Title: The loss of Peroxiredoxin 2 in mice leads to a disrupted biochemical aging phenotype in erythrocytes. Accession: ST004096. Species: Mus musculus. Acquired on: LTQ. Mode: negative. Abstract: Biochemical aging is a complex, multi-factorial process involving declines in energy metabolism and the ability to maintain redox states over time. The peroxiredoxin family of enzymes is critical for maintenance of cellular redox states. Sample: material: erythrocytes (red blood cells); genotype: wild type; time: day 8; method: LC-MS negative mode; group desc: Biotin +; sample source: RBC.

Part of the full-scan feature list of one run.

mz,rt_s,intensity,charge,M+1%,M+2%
329.8,79,9.7e2,-,-,-
694.3,79,1.2e3,-,-,-
274.2,80,6.6e3,1,16,-
540.1,80,2.9e3,-,-,-
994.2,80,2.8e3,-,-,-
683.7,80,2.5e3,-,-,-
679.3,80,1.6e3,1,16,-
692.1,80,2.3e3,1,28,-
327.3,80,1.0e3,-,-,-
682.2,81,1.8e3,-,-,-
316.5,81,1.5e3,-,-,-
350.1,81,1.2e3,-,-,-
144.3,81,4.2e3,-,-,-
224.1,81,2.4e3,-,-,-
329.2,82,1.0e3,-,-,-
664.1,82,1.7e3,-,-,-
282.5,82,1.4e3,-,-,-
222.9,83,4.7e3,-,-,-
243.1,83,2.8e3,-,-,-
278.1,83,1.1e3,-,-,-
466.0,83,3.3e3,-,-,-
222.3,83,3.2e3,-,-,-
240.3,83,1.7e3,-,-,-
300.4,83,1.0e3,-,-,-
402.4,84,2.7e3,1,20,-
328.2,84,1.3e3,-,-,-
372.7,84,1.2e3,-,-,-
305.3,84,1.2e3,-,-,-
436.8,84,1.0e3,-,-,-
216.2,84,1.0e3,-,-,-
266.9,84,7.2e3,1,17,-
194.1,84,5.6e3,-,-,-
193.1,84,2.9e3,-,-,-
289.3,84,1.7e3,-,-,-
375.2,84,1.7e3,1,35,-
130.2,85,5.7e3,-,-,-
217.0,85,2.7e3,-,-,-
316.6,85,2.0e3,-,-,-
407.0,85,5.2e3,-,-,-
388.9,85,1.3e3,1,28,-
